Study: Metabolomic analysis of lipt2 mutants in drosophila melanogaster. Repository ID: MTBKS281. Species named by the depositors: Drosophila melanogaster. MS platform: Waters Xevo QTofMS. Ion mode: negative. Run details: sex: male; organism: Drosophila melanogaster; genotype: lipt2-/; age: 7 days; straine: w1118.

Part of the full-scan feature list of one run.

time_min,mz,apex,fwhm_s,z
3.86,171.006,1.3e1,15,-
3.86,100.934,6.5e0,8,-
3.87,200.097,2.8e1,6,-
3.87,116.972,2.3e1,13,-
3.87,217.053,2.1e1,8,-
3.88,87.013,4.1e0,6,-
3.89,202.097,2.0e1,9,-
3.89,160.940,1.0e1,15,-
3.89,60.020,7.1e0,10,-
3.91,182.842,5.1e0,4,-
3.91,219.846,3.0e0,7,-
3.94,202.984,1.8e1,5,-
3.94,239.000,9.5e0,7,-
3.94,78.962,5.1e0,5,-
3.95,112.987,1.5e1,13,-
3.96,118.923,2.4e1,6,-
3.98,240.970,1.2e1,6,-
3.99,116.929,1.2e1,6,-
3.99,238.992,5.2e0,8,-
4.00,174.832,8.1e0,16,-
4.00,100.933,7.1e0,9,-
4.00,144.971,6.9e0,11,-
4.00,133.053,3.7e0,6,-
4.01,219.049,1.9e1,5,-
4.01,112.894,9.1e0,10,-
4.01,176.095,3.0e0,3,-
4.02,89.024,1.5e1,10,-
4.02,282.087,1.4e1,5,-
4.02,74.939,1.4e1,4,-
4.02,120.925,1.0e1,5,-
4.02,125.037,6.1e0,6,-
4.02,60.018,4.4e0,4,-
4.02,80.921,3.0e0,6,-
4.03,272.077,2.8e1,7,-
4.03,181.068,1.6e1,9,-
4.03,168.840,1.6e1,7,-
4.05,134.894,2.2e1,13,1
4.05,160.935,1.4e1,17,-
4.05,182.958,2.0e0,8,-
4.06,94.923,7.7e0,3,-
4.06,195.808,6.1e0,6,-
4.06,137.890,5.1e0,4,-
4.07,96.966,8.1e0,7,-
4.07,116.031,5.1e0,5,-
4.09,170.831,2.1e1,4,-
4.09,112.898,8.9e0,10,-
4.09,201.027,7.1e0,6,-
4.09,126.017,3.0e0,6,-
4.09,184.832,2.8e0,7,-
4.10,116.931,1.2e1,3,-
4.10,144.030,6.1e0,7,-
4.14,202.097,2.8e1,12,-
4.14,118.924,2.8e1,20,-
4.14,118.974,8.9e0,8,-
4.14,201.096,4.1e0,6,-
4.14,352.946,3.0e0,4,-
4.15,197.809,1.3e1,4,-
4.15,118.970,8.9e0,12,-
4.15,100.937,8.1e0,10,-
4.15,120.929,7.1e0,15,-
4.16,146.043,5.1e0,7,-
4.17,128.959,1.7e1,10,-
4.17,170.835,1.5e1,6,-
4.17,218.004,7.1e0,9,-
4.17,201.034,5.6e0,6,-
4.19,202.093,2.4e1,4,-
4.19,202.985,1.8e1,10,-
4.19,244.968,4.1e0,7,-
4.20,157.994,2.0e1,9,-
4.21,102.958,9.1e0,12,-
4.21,94.927,8.1e0,7,-
4.22,183.045,1.9e1,4,-
4.22,87.010,1.2e1,5,-
4.22,219.047,9.1e0,5,-
4.22,195.813,9.1e0,12,-
4.23,144.976,1.0e1,6,-
4.23,197.034,7.1e0,4,-
4.23,85.037,5.1e0,3,-
4.24,119.036,2.1e1,25,-
4.26,194.956,4.1e0,6,-
4.26,134.049,4.1e0,4,-
4.28,160.932,9.1e0,9,-
4.28,179.060,3.3e0,6,-
4.28,114.894,3.0e0,6,-
4.29,134.943,1.7e1,24,-
4.29,249.052,1.3e1,6,-
4.29,92.929,1.3e1,4,-
4.29,174.827,8.1e0,5,-
4.29,112.894,7.2e0,6,-
4.30,187.073,1.4e1,6,-
4.30,314.979,5.4e0,11,-
4.33,118.970,8.7e0,8,-
4.33,116.923,8.1e0,4,-
4.34,172.834,1.3e1,13,-
4.35,134.892,1.7e1,11,-
4.35,171.006,7.1e0,5,-
4.36,202.094,2.2e1,5,-
4.36,255.822,4.1e0,6,-
4.37,202.988,2.0e1,8,-
4.37,172.104,2.0e0,5,-
